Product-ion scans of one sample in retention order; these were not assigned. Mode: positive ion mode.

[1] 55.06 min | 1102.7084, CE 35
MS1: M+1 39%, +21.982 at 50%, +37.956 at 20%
peak_mz, Height
485.312, 19
486.264, 28
487.373, 6
607.186, 7
608.308, 11
647.266, 15
648.263, 34
665.271, 73
666.359, 100
746.138, 6
835.358, 5
891.604, 7
892.458, 9
893.336, 9
971.564, 5
1044.473, 24
1084.076, 11
1084.704, 47

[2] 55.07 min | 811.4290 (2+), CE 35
peak_mz, Height
666.235, 15
667.008, 4
680.257, 51
680.957, 16
722.797, 15
728.548, 5
736.715, 100
737.438, 43
788.521, 24
793.540, 9
794.290, 4
995.490, 5
1065.481, 7
1066.458, 9
1164.592, 9
1165.512, 19
1166.533, 7
1222.548, 12

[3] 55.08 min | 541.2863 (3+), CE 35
peak_mz, Height
456.304, 1
482.157, 2
483.967, 1
491.317, 11
497.999, 5
509.732, 10
525.686, 5
582.668, 2
626.321, 2
680.117, 5
728.305, 1
736.547, 100
737.393, 3
808.390, 1

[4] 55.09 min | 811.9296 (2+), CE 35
peak_mz, Height
666.197, 10
666.995, 15
680.157, 21
680.942, 62
722.738, 6
723.436, 14
728.213, 8
736.787, 61
737.423, 100
738.024, 28
788.872, 25
789.525, 12
794.177, 12
802.713, 6
1066.449, 7
1165.542, 13
1166.500, 22
1223.513, 7

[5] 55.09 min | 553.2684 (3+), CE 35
peak_mz, Height
425.978, 18
451.522, 21
457.094, 14
460.654, 16
468.149, 14
481.141, 15
519.781, 22
533.432, 30
538.428, 15
541.888, 45
575.452, 39
632.052, 66
676.605, 38
681.636, 15
690.509, 100
701.567, 19
733.049, 30
747.053, 20

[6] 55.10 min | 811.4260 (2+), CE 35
peak_mz, Height
666.318, 15
680.227, 51
680.977, 14
722.539, 5
723.200, 16
728.170, 8
736.775, 100
737.477, 30
788.445, 24
793.930, 7
995.424, 4
1065.349, 4
1066.501, 8
1164.466, 9
1165.526, 19
1166.611, 6
1221.448, 4
1222.540, 10

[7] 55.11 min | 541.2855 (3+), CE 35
peak_mz, Height
482.056, 2
491.343, 14
497.663, 3
498.318, 1
509.725, 11
525.163, 2
525.784, 4
529.446, 1
582.694, 1
626.173, 2
680.035, 6
736.495, 100
737.416, 3
808.337, 1

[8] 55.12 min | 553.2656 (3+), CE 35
peak_mz, Height
425.993, 16
451.324, 16
457.207, 16
481.501, 18
529.542, 15
533.571, 23
538.478, 13
541.717, 32
542.409, 19
575.480, 33
622.008, 17
632.022, 55
676.505, 31
690.547, 100
691.522, 20
701.549, 27
733.185, 26
746.978, 16

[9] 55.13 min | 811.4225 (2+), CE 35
peak_mz, Height
308.272, 4
666.264, 14
680.371, 63
681.406, 5
722.941, 18
728.568, 5
736.820, 100
737.551, 26
788.458, 24
793.391, 4
794.097, 8
802.150, 6
1065.415, 5
1066.518, 9
1164.406, 8
1165.467, 16
1166.410, 7
1222.475, 7

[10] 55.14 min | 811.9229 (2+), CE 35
peak_mz, Height
666.614, 15
680.126, 21
680.958, 49
723.201, 13
728.556, 6
736.654, 27
737.461, 100
788.830, 18
789.580, 8
794.116, 8
802.669, 5
1066.529, 4
1067.441, 4
1164.457, 5
1165.519, 10
1166.519, 16
1222.573, 5
1223.491, 7

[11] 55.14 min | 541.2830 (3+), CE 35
peak_mz, Height
456.327, 2
482.140, 1
491.350, 10
497.952, 4
509.714, 9
525.736, 7
582.909, 3
626.273, 1
679.980, 6
736.487, 100
737.428, 3
808.251, 1

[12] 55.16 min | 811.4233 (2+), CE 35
peak_mz, Height
666.167, 14
666.969, 5
680.275, 55
680.995, 16
722.950, 17
736.762, 100
737.513, 40
788.490, 25
793.203, 5
794.008, 8
994.365, 4
1065.440, 4
1066.394, 9
1164.547, 8
1165.480, 21
1166.503, 6
1222.487, 9
1223.534, 4

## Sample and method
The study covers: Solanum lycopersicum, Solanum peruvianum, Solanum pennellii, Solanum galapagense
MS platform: LTQ-FT (Thermo Fisher Scientific)
This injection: tissue: fruit; organism: Solanum habrochaites; cultivar: LA1777
Study: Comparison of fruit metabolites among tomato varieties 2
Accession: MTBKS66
